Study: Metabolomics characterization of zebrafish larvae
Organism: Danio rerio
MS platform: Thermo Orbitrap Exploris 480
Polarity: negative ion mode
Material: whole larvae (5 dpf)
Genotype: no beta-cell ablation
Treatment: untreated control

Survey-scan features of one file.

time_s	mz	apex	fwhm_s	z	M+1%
489	205.119	8.8e4	10	-	-
489	274.021	6.4e4	17	-	-
491	120.032	2.1e5	6	-	-
491	85.004	5.9e5	11	-	-
491	309.132	7.7e4	15	-	-
492	244.093	3.4e5	7	-	-
492	267.079	1.2e5	8	-	-
492	243.090	8.1e4	6	-	-
492	235.076	7.9e4	7	-	-
493	124.002	2.8e5	15	-	-
493	247.093	9.6e4	6	-	-
493	243.042	9.5e4	8	-	-
493	156.001	6.5e4	74	-	-
493	119.035	2.5e5	7	-	-
493	78.959	2.0e5	6	-	-
493	343.074	8.8e4	7	-	-
493	319.037	8.5e4	8	-	-
493	196.099	6.9e4	6	-	-
494	197.102	3.8e5	7	-	-
494	220.088	1.8e5	7	-	-
494	296.083	1.3e5	7	-	-
494	197.108	6.8e4	6	-	-
496	93.009	1.8e5	25	-	-
498	120.032	1.7e5	3	-	-
499	96.976	6.0e4	9	-	-
500	195.051	4.8e5	53	-	-
500	112.986	2.1e5	21	-	-
500	195.906	1.2e5	15	-	-
500	689.295	9.4e4	5	-	-
503	124.002	3.2e5	13	-	-
503	85.004	6.3e5	6	-	-
503	103.015	1.4e5	59	-	-
505	174.041	4.1e5	3	-	-
505	196.073	3.0e5	3	-	-
505	152.060	1.3e5	3	-	-
507	120.032	1.6e5	7	-	-
508	244.167	5.5e4	7	-	-
508	85.004	6.1e5	4	-	-
508	166.984	8.0e4	70	-	-
509	196.994	9.1e4	47	-	-
509	232.925	6.8e4	43	-	-
510	120.032	1.7e5	4	-	-
510	178.973	1.4e5	59	-	-
510	274.152	7.2e4	6	-	-
511	119.035	2.6e5	6	-	-
511	236.065	7.5e4	64	-	-
512	85.004	5.8e5	6	-	-
512	103.015	1.2e5	18	-	-
513	94.981	1.2e5	48	-	-
515	104.043	1.2e5	40	-	-
515	94.981	1.0e5	5	-	-
515	142.020	6.0e4	46	-	-
516	124.002	4.2e5	29	1	5
516	119.035	2.6e5	7	-	-
516	112.986	2.2e5	6	-	-
516	116.929	2.2e5	43	-	-
516	83.025	2.0e5	35	-	-
516	120.032	1.9e5	10	-	-
516	232.979	1.1e5	44	-	-
516	109.986	8.6e4	60	-	-
516	202.090	5.8e4	28	-	-
516	91.030	5.7e4	26	-	-
517	99.009	5.4e4	40	-	-
517	680.290	1.1e5	7	-	-
517	246.146	8.4e4	5	-	-
517	679.788	6.7e4	6	-	-
520	94.981	9.7e4	4	-	-
520	763.825	9.3e4	7	1	17
521	764.326	1.4e5	8	-	-
521	99.006	7.1e4	37	-	-
521	763.323	5.4e4	6	-	-
522	75.009	9.8e4	3	-	-
524	848.363	7.4e4	7	-	-
525	120.032	1.7e5	7	-	-
525	223.020	5.5e4	40	-	-
527	88.004	1.5e5	6	-	-
528	160.893	5.5e4	53	-	-
529	94.981	1.2e5	16	-	-
530	119.035	2.5e5	6	-	-
530	162.893	8.0e4	72	-	-
531	85.004	6.2e5	10	-	-
531	127.001	4.0e5	59	1	5
531	112.986	2.4e5	23	-	-
531	116.929	2.2e5	4	-	-
531	88.004	1.2e5	4	-	-
531	75.009	1.2e5	10	-	-
532	120.032	1.7e5	4	-	-
533	83.025	2.4e5	12	-	-
534	75.009	9.9e4	4	-	-
536	116.929	2.3e5	7	-	-
536	272.883	8.5e4	17	-	-
536	120.032	1.6e5	4	-	-
537	172.958	4.6e5	56	-	-
537	240.871	8.6e4	33	-	-
537	234.872	5.9e4	27	-	-
537	238.870	5.8e4	38	-	-
537	154.947	5.8e4	47	-	-
538	236.953	8.4e4	17	-	-
538	159.894	5.5e4	56	-	-
539	78.959	7.6e4	7	-	-
